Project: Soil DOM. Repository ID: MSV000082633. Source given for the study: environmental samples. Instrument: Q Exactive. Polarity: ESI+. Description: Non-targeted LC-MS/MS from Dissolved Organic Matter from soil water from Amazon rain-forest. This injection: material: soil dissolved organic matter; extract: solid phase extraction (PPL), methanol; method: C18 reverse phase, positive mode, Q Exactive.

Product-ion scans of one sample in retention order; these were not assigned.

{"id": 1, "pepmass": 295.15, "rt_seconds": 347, "data": [[295.1515,97],[277.1420,100],[277.1059,52],[263.1265,51],[263.0902,69],[259.1317,46],[249.1470,45],[249.1110,41],[245.1161,51],[245.0801,48],[235.1315,62],[235.0952,85],[235.0597,52],[231.1367,47],[221.1161,43],[217.1210,87],[217.0855,92],[203.1057,74],[203.0694,53],[199.1111,41],[189.1267,47],[189.0903,85],[175.1113,60],[175.0749,76],[161.0956,66],[147.0799,46],[141.0540,43],[119.0850,50]]}

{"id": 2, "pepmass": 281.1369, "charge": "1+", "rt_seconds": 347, "data": [[281.1367,100],[263.1267,88],[249.1110,54],[249.0741,29],[245.1165,33],[235.1321,57],[231.1005,37],[221.1162,72],[221.0807,62],[217.1217,55],[207.1003,38],[203.1057,96],[203.0694,40],[189.1265,31],[189.0901,54],[189.0540,24],[185.0955,22],[179.1059,24],[175.1111,63],[175.0748,37],[165.0904,22],[161.0955,63],[161.0594,25],[157.1006,29],[147.1161,24],[147.0797,41],[133.1007,41],[119.0850,30]]}

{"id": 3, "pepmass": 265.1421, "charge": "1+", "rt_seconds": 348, "data": [[265.1420,100],[247.1319,69],[247.0954,33],[233.1162,25],[233.0780,20],[233.0437,23],[229.1214,28],[219.1366,40],[219.1016,27],[209.0800,60],[205.1214,50],[205.0849,50],[205.0488,26],[201.1265,27],[191.1058,27],[191.0694,35],[187.1109,36],[187.0748,25],[177.0902,30],[173.0956,22],[163.0749,31],[161.0952,19],[159.1162,33],[159.0796,27],[149.0953,20],[145.1006,21],[135.0797,19],[131.0849,24]]}

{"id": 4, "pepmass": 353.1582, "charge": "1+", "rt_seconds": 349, "data": [[353.1564,100],[335.1471,75],[321.1295,40],[321.0996,33],[317.1730,31],[317.1367,33],[303.1215,48],[293.1355,29],[289.1419,48],[275.1264,63],[275.0908,37],[261.1110,33],[257.1157,52],[243.0997,38],[233.1165,46],[229.1220,41],[219.1006,36],[215.1062,56],[215.0704,36],[201.0903,37],[191.1060,32],[187.1105,39],[177.0906,30],[173.0958,56],[145.1008,35],[125.0594,29],[123.0796,33],[109.0644,35]]}

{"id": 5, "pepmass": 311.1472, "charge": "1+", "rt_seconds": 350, "data": [[311.1476,59],[293.1373,68],[279.1221,60],[279.0863,33],[275.1270,43],[265.1429,38],[261.1117,76],[251.1276,54],[251.0897,38],[247.1318,45],[237.1109,36],[233.1161,100],[233.0799,44],[219.1007,72],[215.1059,54],[205.1212,56],[205.0852,43],[201.0899,40],[191.1059,55],[191.0693,52],[187.1105,49],[177.0902,50],[173.0953,64],[163.0747,39],[159.0799,35],[149.0956,35],[145.1005,39],[135.0797,33]]}

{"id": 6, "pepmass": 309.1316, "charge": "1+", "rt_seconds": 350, "data": [[309.1299,100],[291.1569,49],[291.1207,53],[277.1056,54],[273.1469,35],[263.1264,43],[259.0956,42],[249.1480,27],[249.1112,58],[249.0741,37],[245.1528,27],[245.1165,33],[235.0957,26],[231.1365,38],[231.1008,79],[221.1160,29],[217.1208,33],[217.0850,53],[213.0904,26],[203.1057,75],[189.0899,57],[175.1108,29],[175.0746,31],[173.0955,28],[171.1161,26],[161.0954,38],[135.0796,29],[119.0850,27]]}

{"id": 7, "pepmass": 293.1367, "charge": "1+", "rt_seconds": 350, "data": [[293.1366,100],[275.1266,65],[275.0902,26],[261.1104,34],[261.0728,25],[257.1161,18],[247.1318,40],[233.1160,45],[233.0801,34],[229.1209,30],[219.1004,25],[219.0646,18],[215.1060,40],[215.0698,30],[205.1216,28],[205.0850,17],[201.1260,22],[201.0900,26],[191.1056,24],[187.1108,46],[187.0744,24],[177.0900,18],[173.0953,39],[163.0747,20],[161.0957,17],[159.1161,27],[159.0800,23],[145.1005,21]]}

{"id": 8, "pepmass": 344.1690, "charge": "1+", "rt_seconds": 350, "data": [[327.1420,65],[309.1677,54],[309.1312,100],[295.1157,63],[291.1571,36],[291.1210,35],[281.1366,44],[277.1416,20],[277.1053,54],[267.1212,41],[263.1265,41],[259.1313,18],[259.0949,26],[249.1475,19],[249.1109,82],[235.1319,17],[235.0955,32],[231.1366,26],[231.1010,46],[221.1162,41],[217.1210,24],[217.0853,23],[207.1009,33],[203.1057,33],[189.0898,34],[175.0750,20],[161.0952,20],[133.1003,18]]}

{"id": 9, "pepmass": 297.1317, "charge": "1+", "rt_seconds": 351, "data": [[297.1310,46],[279.1573,45],[279.1211,56],[265.1059,63],[251.1258,38],[247.1319,32],[247.0955,58],[237.1106,65],[233.1161,37],[223.0948,35],[219.1359,29],[219.1008,100],[205.1214,45],[205.0849,67],[201.0899,39],[191.1058,66],[191.0694,28],[177.0901,66],[177.0542,30],[173.0954,43],[163.0747,34],[159.0798,49],[149.0954,45],[145.1006,37],[135.0798,37],[133.1005,33],[131.0850,29],[119.0850,32]]}

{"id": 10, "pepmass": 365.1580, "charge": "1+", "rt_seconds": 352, "data": [[365.1563,100],[347.1845,20],[347.1471,32],[333.1324,23],[329.1736,18],[329.1357,19],[319.1526,20],[315.1212,20],[305.1365,22],[305.1004,17],[301.1413,21],[287.1259,27],[269.1159,27],[259.1310,19],[255.1371,15],[245.1157,16],[241.1212,23],[227.1056,27],[199.1110,18],[187.1106,17],[175.0745,15],[173.0955,15],[163.0749,16],[161.0955,17],[135.0797,17],[119.0850,17],[109.0642,16],[99.0435,16]]}

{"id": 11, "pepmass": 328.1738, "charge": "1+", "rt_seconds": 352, "data": [[311.1471,72],[311.1104,23],[293.1714,17],[293.1366,100],[293.1006,22],[279.1213,45],[279.0853,18],[275.1263,43],[265.1422,37],[265.1062,16],[261.1107,43],[251.1269,30],[251.0906,25],[247.1318,40],[233.1162,52],[233.0809,21],[229.1215,14],[219.1364,18],[219.1006,25],[215.1061,29],[205.1218,32],[205.0854,16],[201.0905,14],[191.1057,23],[191.0693,15],[187.1109,26],[175.0746,14],[173.0953,23]]}

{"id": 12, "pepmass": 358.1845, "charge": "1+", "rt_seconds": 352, "data": [[341.1581,43],[341.1208,20],[323.1837,20],[323.1470,100],[323.1101,34],[309.1313,55],[309.0947,27],[305.1727,24],[305.1365,49],[295.1523,33],[291.1210,63],[291.0844,22],[281.1367,27],[281.1006,28],[277.1420,39],[273.1105,35],[263.1263,58],[263.0903,28],[249.1117,32],[245.1157,50],[235.1320,24],[235.0956,23],[231.1009,26],[221.1159,21],[217.1217,32],[203.1055,36],[189.0897,19],[175.1103,19]]}

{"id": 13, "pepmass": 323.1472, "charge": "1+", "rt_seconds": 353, "data": [[323.1455,100],[305.1730,28],[305.1364,62],[291.1210,30],[287.1259,25],[277.1416,29],[273.1108,37],[263.1264,40],[263.0894,23],[259.1314,29],[245.1159,57],[245.0789,26],[245.0438,34],[231.1368,24],[231.1007,37],[231.0651,22],[227.1062,29],[217.1213,40],[217.0854,27],[203.1056,40],[203.0693,23],[199.1111,25],[189.0900,31],[185.0950,23],[175.1106,26],[161.0955,27],[157.1004,27],[119.0847,21]]}

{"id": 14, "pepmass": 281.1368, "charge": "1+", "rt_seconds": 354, "data": [[281.1365,100],[263.1265,99],[249.1110,59],[249.0745,31],[245.1161,32],[235.1318,67],[231.1005,36],[231.0645,33],[221.1160,85],[221.0806,56],[217.1215,48],[207.1009,37],[203.1055,97],[203.0697,34],[193.1214,29],[189.1264,31],[189.0902,44],[189.0537,25],[179.1057,32],[175.1109,71],[175.0746,39],[165.0903,26],[161.0954,52],[157.1006,30],[147.1163,25],[147.0796,30],[133.1005,39],[119.0850,36]]}

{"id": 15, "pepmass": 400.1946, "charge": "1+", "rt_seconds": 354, "data": [[383.1696,34],[365.1959,26],[365.1578,100],[365.1204,22],[351.1429,30],[351.1051,25],[347.1845,42],[347.1473,49],[337.1626,26],[333.1315,42],[333.0945,22],[323.1475,21],[319.1524,42],[315.1203,30],[305.1363,50],[305.1000,25],[301.1414,25],[291.1212,27],[287.1619,22],[287.1259,46],[277.1416,24],[273.1107,29],[269.1157,26],[259.1315,29],[245.1155,26],[245.0798,21],[217.1211,21],[99.0437,22]]}

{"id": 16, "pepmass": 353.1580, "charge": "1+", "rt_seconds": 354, "data": [[336.1490,38],[335.1837,42],[335.1465,74],[321.1319,54],[321.0944,40],[317.1731,42],[317.1364,51],[303.1217,56],[293.1364,47],[289.1423,49],[275.1262,100],[261.1104,49],[257.1158,68],[247.1315,49],[243.1363,39],[243.1002,47],[233.1157,50],[229.1206,49],[215.1060,61],[201.1267,39],[201.0902,39],[191.1059,37],[187.1104,48],[173.0953,52],[144.0803,59],[135.0795,43],[123.0798,40],[109.0644,43]]}

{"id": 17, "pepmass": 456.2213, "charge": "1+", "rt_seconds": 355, "data": [[421.1890,100],[421.1316,42],[403.1734,66],[393.1516,34],[389.1613,59],[385.1620,32],[375.1800,43],[361.1628,47],[361.1254,40],[357.1693,34],[343.1515,56],[343.1179,48],[329.1365,32],[325.1413,31],[315.1573,33],[315.1207,35],[287.1259,39],[259.1313,32],[189.0902,33],[173.0955,30],[163.0746,34],[151.0742,44],[135.0797,43],[123.0798,35],[121.0643,32],[109.0642,38],[99.0437,39],[95.0488,34]]}

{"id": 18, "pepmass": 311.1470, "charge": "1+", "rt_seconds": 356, "data": [[311.1458,56],[293.1365,82],[279.1211,49],[275.1264,30],[265.1412,25],[261.1111,62],[251.1263,53],[251.0888,28],[247.1317,39],[233.1161,100],[233.0807,43],[219.1006,56],[219.0646,30],[215.1062,53],[205.1213,54],[205.0849,41],[201.0900,41],[191.1059,62],[191.0693,39],[187.1109,53],[177.0902,48],[173.0955,61],[163.0745,38],[159.1161,33],[159.0798,38],[149.0956,27],[145.1006,36],[135.0797,25]]}

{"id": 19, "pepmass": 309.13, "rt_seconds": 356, "data": [[309.1300,100],[291.1575,62],[291.1209,59],[277.1056,56],[273.1473,36],[263.1261,36],[259.1305,27],[259.0954,39],[249.1109,65],[245.1522,36],[245.1167,29],[231.1366,49],[231.1004,78],[231.0650,36],[217.1212,42],[217.0853,48],[203.1056,57],[203.0691,33],[189.0900,64],[185.0956,29],[175.1111,39],[175.0750,32],[173.0951,29],[161.0951,35],[157.1008,30],[147.0796,32],[119.0848,27],[109.0644,32]]}

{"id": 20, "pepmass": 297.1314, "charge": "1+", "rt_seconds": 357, "data": [[297.1312,55],[279.1572,41],[279.1205,47],[265.1056,83],[261.1469,30],[251.1261,39],[247.1315,31],[247.0955,54],[237.1108,60],[233.1160,32],[223.0950,32],[219.1363,45],[219.1008,100],[205.1213,43],[205.0849,72],[201.1263,40],[201.0904,33],[191.1058,61],[191.0696,33],[187.0741,31],[177.0901,73],[173.0952,38],[163.0746,40],[159.0797,43],[149.0955,39],[145.1004,36],[135.0798,36],[131.0849,31]]}

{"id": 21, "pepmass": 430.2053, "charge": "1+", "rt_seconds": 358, "data": [[395.1696,100],[395.1206,49],[381.1566,47],[377.1954,35],[377.1556,82],[363.1425,97],[349.1639,54],[349.1260,44],[345.1314,53],[335.1474,60],[335.1110,46],[317.1366,65],[303.1216,37],[299.1260,44],[289.1415,43],[275.1294,40],[261.1101,36],[257.1163,47],[257.0794,36],[247.0957,37],[191.1060,37],[167.0696,37],[151.0749,50],[137.0589,37],[135.0797,36],[125.0594,36],[107.0851,36],[99.0436,41]]}

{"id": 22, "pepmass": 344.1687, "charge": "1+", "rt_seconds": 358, "data": [[327.1422,63],[309.1676,57],[309.1312,100],[295.1159,72],[291.1573,38],[291.1210,45],[281.1368,51],[277.1414,28],[277.1055,56],[267.1213,47],[263.1263,35],[259.1322,23],[249.1475,19],[249.1109,80],[235.1314,21],[235.0954,36],[231.1367,24],[231.1006,43],[221.1164,36],[217.1208,21],[217.0853,26],[207.1003,33],[203.1056,36],[193.0854,19],[189.0902,32],[179.1057,18],[175.0744,20],[161.0956,26]]}

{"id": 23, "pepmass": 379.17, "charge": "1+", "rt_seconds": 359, "data": [[379.1744,100],[361.1648,40],[361.1248,14],[347.1500,15],[343.1530,24],[329.1376,20],[319.1535,22],[315.1571,23],[301.1415,25],[301.1057,14],[287.1280,17],[283.1313,25],[273.1467,18],[259.0956,16],[255.1370,16],[255.1003,16],[245.1302,21],[241.1207,23],[227.1059,14],[213.0901,17],[199.1111,15],[185.0949,14],[173.0953,15],[151.0747,15],[135.0792,15],[123.0799,14],[107.0850,14],[99.0436,14]]}

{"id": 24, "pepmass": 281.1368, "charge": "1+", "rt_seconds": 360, "data": [[281.1366,82],[263.1624,24],[263.1264,85],[249.1109,69],[249.0744,29],[245.1156,31],[235.1319,56],[231.1005,39],[221.1160,83],[221.0804,85],[217.1215,47],[207.1005,37],[203.1056,100],[203.0699,24],[193.1212,31],[189.1264,24],[189.0900,55],[189.0538,40],[179.1059,26],[175.1109,67],[175.0748,33],[161.0952,62],[161.0592,32],[157.1005,27],[147.0797,33],[133.1006,35],[119.0849,28],[107.0850,22]]}

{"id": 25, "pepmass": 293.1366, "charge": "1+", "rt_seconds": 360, "data": [[293.1359,100],[279.0484,39],[275.1621,20],[275.1264,45],[275.0902,29],[261.1111,30],[261.0744,38],[257.1161,21],[247.1318,38],[233.1158,57],[233.0798,38],[229.1214,31],[219.0997,23],[219.0648,19],[215.1058,44],[215.0699,26],[205.1210,23],[205.0847,20],[201.0900,25],[191.1060,25],[189.0899,19],[187.1109,42],[187.0751,22],[173.0953,35],[159.1161,23],[159.0797,23],[145.1004,21],[135.0797,18]]}

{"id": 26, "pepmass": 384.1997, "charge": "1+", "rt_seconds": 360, "data": [[367.1736,47],[367.1358,39],[349.2001,21],[349.1631,100],[349.1258,50],[335.1474,41],[335.1103,27],[331.1520,60],[331.1154,21],[321.1683,37],[321.1312,27],[317.1366,33],[317.1006,23],[307.1521,29],[307.1153,24],[303.1568,54],[303.1205,27],[299.1263,26],[289.1417,48],[289.1055,32],[285.1469,24],[275.1260,22],[271.1311,44],[261.1111,23],[243.1367,27],[243.1006,22],[229.1207,25],[215.1066,22]]}

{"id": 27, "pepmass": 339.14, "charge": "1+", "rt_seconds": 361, "data": [[339.1402,100],[321.1673,56],[321.1309,59],[307.1154,57],[303.1567,39],[293.1364,33],[289.1412,38],[289.1050,46],[279.1208,48],[275.1265,31],[261.1107,78],[247.1314,34],[247.0949,54],[243.1367,39],[243.1008,41],[233.1164,52],[229.1209,36],[219.1007,53],[215.1059,47],[205.0848,30],[201.1263,30],[201.0901,49],[187.1106,41],[177.0903,32],[173.0952,45],[159.0799,33],[151.0749,30],[135.0797,29]]}

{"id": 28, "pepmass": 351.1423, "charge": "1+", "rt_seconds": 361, "data": [[351.1402,100],[333.1675,44],[333.1305,30],[319.1155,29],[315.1566,25],[305.1365,21],[301.1414,20],[291.1209,38],[287.1627,23],[273.1465,26],[273.1106,33],[259.1318,21],[255.1366,21],[255.1000,20],[245.1161,29],[231.1364,18],[231.1001,22],[227.1060,25],[217.1211,19],[217.0855,17],[213.1261,22],[213.0905,18],[203.1055,17],[185.0952,20],[157.1003,19],[145.1006,17],[123.0797,19],[109.0643,21]]}

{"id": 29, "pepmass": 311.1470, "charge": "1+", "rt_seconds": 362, "data": [[311.1466,56],[293.1370,78],[279.1212,75],[275.1262,39],[265.1425,38],[261.1109,75],[251.1259,62],[251.0901,35],[247.1320,48],[233.1163,100],[219.1004,82],[219.0650,39],[215.1060,54],[205.1217,65],[205.0849,36],[201.0901,53],[191.1057,73],[191.0695,35],[187.1106,57],[177.0901,50],[173.0954,57],[163.0746,34],[159.1163,33],[159.0797,33],[149.0954,30],[145.1006,38],[135.0795,33],[99.0437,33]]}

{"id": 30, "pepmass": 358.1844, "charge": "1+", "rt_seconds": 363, "data": [[341.1584,43],[323.1837,24],[323.1471,100],[323.1106,21],[309.1315,48],[309.0950,24],[305.1729,26],[305.1364,43],[295.1521,39],[291.1211,56],[291.0848,16],[281.1365,24],[281.1005,27],[277.1419,34],[273.1107,28],[263.1265,55],[263.0905,24],[249.1113,30],[249.0750,16],[245.1162,46],[235.1317,20],[231.1007,26],[221.1168,23],[217.1214,26],[203.1056,34],[193.0853,18],[189.0903,21],[175.1115,19]]}

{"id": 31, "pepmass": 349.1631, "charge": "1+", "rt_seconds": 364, "data": [[349.1623,100],[331.1895,25],[331.1523,57],[331.1159,19],[317.1379,22],[317.1013,15],[317.0680,16],[313.1415,19],[303.1576,21],[299.1262,17],[289.1418,26],[289.1051,21],[285.1467,23],[271.1315,26],[271.0983,20],[271.0603,16],[257.1158,16],[257.0795,15],[253.1220,15],[243.1368,24],[243.1005,18],[229.1204,18],[225.1269,18],[215.1054,16],[187.1106,17],[173.0949,17],[164.0697,16],[161.0953,16]]}

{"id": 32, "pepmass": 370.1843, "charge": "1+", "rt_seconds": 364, "data": [[353.1579,65],[335.1837,35],[335.1471,100],[335.1102,18],[321.1318,43],[321.0952,19],[317.1734,24],[317.1367,38],[307.1521,39],[303.1212,40],[303.0848,17],[293.1364,31],[289.1778,17],[289.1419,48],[285.1104,16],[275.1262,56],[275.0899,25],[271.1315,19],[261.1470,17],[261.1111,23],[257.1161,38],[247.1319,23],[243.1369,16],[243.1011,16],[233.1161,19],[229.1212,31],[215.1058,25],[187.1108,21]]}

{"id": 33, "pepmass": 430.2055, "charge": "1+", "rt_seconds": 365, "data": [[395.1700,92],[381.1545,47],[377.1569,67],[363.1429,100],[349.1635,48],[345.1318,55],[335.1476,51],[335.1103,39],[321.1314,43],[317.1366,58],[303.1209,41],[299.1257,36],[289.1418,44],[289.1052,41],[275.1232,43],[275.0906,40],[261.1111,34],[257.1158,41],[243.1005,34],[229.0849,35],[173.0960,33],[163.0747,39],[125.0593,36],[123.0799,50],[119.0852,36],[109.0641,46],[99.0437,34],[95.0487,38]]}

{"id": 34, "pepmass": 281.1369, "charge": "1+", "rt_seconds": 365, "data": [[281.1368,91],[263.1622,23],[263.1264,79],[249.1113,69],[245.1161,28],[235.1317,64],[231.1010,44],[221.1163,88],[221.0813,39],[217.1214,45],[207.1006,45],[203.1057,100],[203.0696,28],[193.1214,21],[189.1267,27],[189.0902,44],[189.0535,27],[179.1056,31],[175.1109,64],[175.0745,31],[161.0954,54],[161.0593,26],[157.1007,29],[147.0798,29],[145.1004,25],[133.1005,32],[119.0850,28],[105.0694,26]]}

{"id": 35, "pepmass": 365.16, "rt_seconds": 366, "data": [[365.1566,100],[347.1847,24],[347.1472,43],[333.1321,27],[333.0940,19],[329.1733,20],[329.1363,18],[319.1522,22],[315.1215,21],[305.1363,19],[301.1774,16],[301.1415,18],[287.1624,18],[287.1262,33],[287.0901,16],[273.1119,19],[269.1161,19],[259.1318,21],[245.1166,17],[241.1223,17],[227.1059,19],[217.1209,15],[199.1110,21],[185.0950,19],[173.0954,15],[151.0749,16],[135.0797,18],[109.0644,20]]}

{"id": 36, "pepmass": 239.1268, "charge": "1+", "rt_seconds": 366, "data": [[239.1266,100],[221.1164,90],[207.1003,40],[203.1055,30],[197.1162,30],[193.1214,51],[179.1058,95],[179.0701,26],[175.1109,20],[165.0903,38],[163.0746,31],[161.0954,72],[153.0903,24],[151.1111,21],[151.0749,21],[139.0747,35],[137.0955,88],[135.0797,23],[133.1005,45],[125.0955,82],[123.0797,21],[121.0642,23],[119.0850,32],[109.0643,22],[107.0850,50],[97.0644,32],[95.0851,43],[85.0281,75]]}

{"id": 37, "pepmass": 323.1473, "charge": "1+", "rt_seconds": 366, "data": [[323.1459,100],[305.1733,38],[305.1364,67],[291.1214,47],[287.1263,26],[277.1417,34],[273.1107,29],[263.1267,50],[259.1320,32],[245.1161,67],[245.0791,27],[231.1365,26],[231.1006,50],[231.0646,25],[227.1056,31],[217.1209,50],[217.0862,25],[213.0903,25],[203.1058,52],[203.0693,29],[199.1111,27],[189.0900,32],[185.0954,32],[175.0750,26],[173.0951,24],[161.0954,34],[157.1004,35],[109.0644,25]]}

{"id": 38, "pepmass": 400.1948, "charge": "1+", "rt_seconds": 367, "data": [[383.1693,34],[365.1954,33],[365.1578,100],[351.1425,44],[347.1844,36],[347.1470,45],[337.1628,36],[333.1682,19],[333.1313,51],[323.1473,23],[319.1525,34],[315.1206,24],[305.1367,55],[301.1414,21],[291.1213,25],[287.1261,42],[277.1417,25],[273.1107,23],[263.1265,24],[259.1313,33],[245.1162,28],[241.1213,19],[227.1068,21],[217.1207,22],[177.0905,19],[123.0801,19],[109.0644,20],[99.0437,24]]}

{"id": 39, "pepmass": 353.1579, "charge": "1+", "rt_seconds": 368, "data": [[353.1562,100],[335.1470,64],[321.1651,45],[321.1315,45],[317.1736,36],[317.1366,32],[303.1207,52],[293.1372,36],[289.1425,43],[275.1262,79],[275.0904,38],[261.1106,43],[257.1159,39],[247.1318,34],[243.1001,35],[233.1161,39],[229.1217,44],[215.1062,52],[201.0899,39],[187.1113,33],[173.0956,40],[161.0958,33],[159.0795,35],[157.1008,32],[149.0955,32],[135.0799,31],[109.0642,33],[99.0436,33]]}

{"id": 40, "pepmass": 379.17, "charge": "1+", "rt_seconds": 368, "data": [[379.1723,100],[361.1630,45],[347.1487,21],[347.1083,19],[343.1526,29],[333.1678,21],[329.1367,17],[315.1575,25],[301.1417,32],[301.1054,16],[287.1262,15],[283.1313,26],[273.1452,21],[273.1109,17],[259.1322,17],[255.1369,29],[255.1011,16],[245.1156,16],[241.1215,21],[189.0902,16],[173.0957,15],[161.0951,20],[137.0590,15],[135.0797,17],[123.0799,16],[109.0645,18],[107.0851,16],[95.0488,15]]}

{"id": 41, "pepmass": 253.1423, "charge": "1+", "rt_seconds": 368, "data": [[253.1422,89],[235.1318,100],[221.1158,11],[221.0805,13],[217.1216,30],[207.1371,20],[207.1008,11],[197.0798,17],[193.1214,17],[193.0851,24],[189.1265,20],[179.1053,9],[179.0695,55],[175.1110,27],[175.0748,11],[167.0696,10],[165.0903,11],[161.0952,12],[161.0591,28],[155.0697,10],[151.0747,19],[147.1161,13],[147.0798,12],[133.1006,17],[123.0799,11],[119.0850,15],[105.0693,10],[93.0695,15]]}

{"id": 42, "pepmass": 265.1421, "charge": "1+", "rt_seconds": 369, "data": [[265.1419,100],[247.1318,71],[247.0956,23],[233.1161,25],[233.0799,25],[229.1215,23],[219.1370,47],[219.1015,19],[205.1216,52],[205.0852,41],[201.1264,23],[191.1056,29],[191.0696,27],[187.1109,41],[187.0745,25],[177.1266,19],[177.0902,30],[173.0953,25],[163.1111,23],[163.0747,22],[161.0954,17],[159.1162,29],[159.0800,25],[149.0957,22],[145.1006,25],[133.1006,18],[121.1005,19],[119.0853,17]]}

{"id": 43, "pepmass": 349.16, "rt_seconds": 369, "data": [[349.1620,100],[331.1887,21],[331.1524,42],[331.1152,22],[317.1368,27],[317.0988,16],[317.0667,16],[313.1416,20],[303.1575,20],[289.1422,23],[289.1061,18],[289.0738,20],[285.1833,15],[285.1472,23],[271.1313,25],[271.0954,16],[257.1151,17],[257.0808,14],[253.1216,18],[243.1382,18],[229.1210,23],[229.0843,14],[225.1271,18],[211.1109,14],[201.0898,15],[187.1113,14],[135.0799,19],[99.0435,14]]}

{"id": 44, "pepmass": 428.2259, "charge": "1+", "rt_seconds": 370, "data": [[411.1590,34],[393.1988,58],[393.1484,100],[379.1361,46],[375.1802,70],[375.1373,38],[365.1576,46],[361.1666,44],[361.1257,57],[357.1686,36],[351.1423,32],[347.1848,32],[347.1510,33],[343.1529,42],[333.1680,35],[333.1320,60],[315.1578,32],[315.1210,53],[305.1375,33],[301.1417,37],[301.1053,31],[287.1268,42],[273.1106,36],[173.0952,30],[151.0745,33],[125.0592,33],[123.0803,35],[109.0643,32]]}

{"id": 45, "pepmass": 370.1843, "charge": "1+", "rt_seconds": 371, "data": [[353.1578,58],[335.1838,39],[335.1469,100],[321.1315,57],[321.0952,16],[317.1736,28],[317.1367,40],[307.1521,45],[303.1211,48],[303.0844,17],[293.1367,32],[289.1778,18],[289.1418,37],[285.1107,17],[275.1623,16],[275.1264,49],[275.0903,16],[261.1471,19],[261.1107,28],[257.1159,32],[247.1316,24],[243.1002,16],[233.1155,23],[229.1217,29],[215.1061,24],[187.1106,24],[169.1043,45],[168.1012,41]]}

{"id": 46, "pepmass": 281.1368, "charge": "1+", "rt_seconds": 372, "data": [[281.1368,84],[263.1625,28],[263.1265,83],[249.1108,78],[249.0752,26],[245.1158,29],[235.1318,62],[231.1009,41],[221.1163,90],[221.0811,39],[217.1214,42],[207.1006,40],[203.1427,23],[203.1057,100],[193.1214,36],[189.1262,34],[189.0902,57],[185.0949,23],[175.1110,72],[175.0746,33],[165.0905,25],[161.0954,69],[161.0591,25],[157.1004,31],[147.1162,30],[147.0798,30],[133.1006,34],[119.0851,36]]}

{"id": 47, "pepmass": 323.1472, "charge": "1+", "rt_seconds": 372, "data": [[323.1490,100],[305.1730,34],[305.1375,72],[291.1212,55],[291.0846,48],[287.1573,27],[287.1262,27],[277.1421,37],[273.1109,45],[263.1268,54],[263.0905,32],[259.1312,28],[245.1163,82],[245.0800,38],[231.1363,28],[231.1006,48],[227.1059,27],[217.1212,50],[217.0860,27],[213.0910,27],[203.1055,59],[203.0699,31],[199.1108,33],[189.0902,40],[185.0952,35],[175.1112,36],[147.0802,27],[123.0799,27]]}

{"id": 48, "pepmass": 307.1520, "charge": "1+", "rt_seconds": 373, "data": [[307.1492,100],[289.1419,39],[289.1056,16],[275.1264,21],[275.0901,21],[275.0541,15],[271.1316,14],[261.1472,31],[247.1312,30],[247.0953,28],[247.0590,25],[243.1366,21],[233.1155,19],[229.1210,27],[229.0853,22],[219.1005,18],[215.1060,22],[215.0695,15],[201.1264,21],[201.0901,23],[187.1105,22],[187.0741,17],[173.0955,23],[159.0796,14],[157.1002,15],[145.1006,16],[137.0590,20],[135.0800,14]]}

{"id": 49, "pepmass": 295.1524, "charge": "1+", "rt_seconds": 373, "data": [[295.1520,100],[277.1421,84],[263.1267,59],[263.0908,35],[259.1315,31],[249.1473,38],[249.1115,27],[245.1159,43],[235.1315,47],[235.0952,60],[231.1369,39],[221.1163,31],[221.0808,31],[217.1210,74],[217.0857,47],[203.1057,59],[203.0693,32],[199.1110,30],[189.1265,46],[189.0901,38],[175.1107,51],[175.0748,51],[171.1159,32],[161.0954,38],[157.1004,32],[145.1006,29],[133.1006,36],[127.0383,32]]}

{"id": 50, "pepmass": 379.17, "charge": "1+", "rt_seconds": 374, "data": [[379.1721,100],[361.2003,27],[361.1626,54],[361.1248,18],[347.1483,32],[343.1525,24],[333.1678,20],[329.1367,26],[319.1161,25],[315.1568,28],[301.1410,36],[301.1048,20],[297.1467,17],[287.1263,26],[283.1315,26],[259.1322,18],[255.1373,18],[241.1210,18],[213.1261,20],[199.1106,21],[177.0901,18],[173.0949,19],[171.1161,17],[163.0748,18],[135.0796,18],[123.0793,19],[109.0643,24],[107.0850,17]]}

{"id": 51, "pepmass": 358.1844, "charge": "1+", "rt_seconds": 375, "data": [[341.1583,55],[323.1836,33],[323.1470,100],[309.1315,73],[309.0949,21],[305.1728,31],[305.1365,50],[295.1525,37],[291.1210,56],[281.1370,38],[281.1009,20],[277.1420,36],[277.1060,19],[273.1107,29],[263.1265,66],[249.1110,56],[245.1164,51],[235.1322,34],[235.0960,19],[231.1007,41],[221.1168,27],[217.1221,36],[203.1057,32],[189.0898,26],[175.1107,24],[161.0956,22],[151.0748,19],[109.0644,20]]}
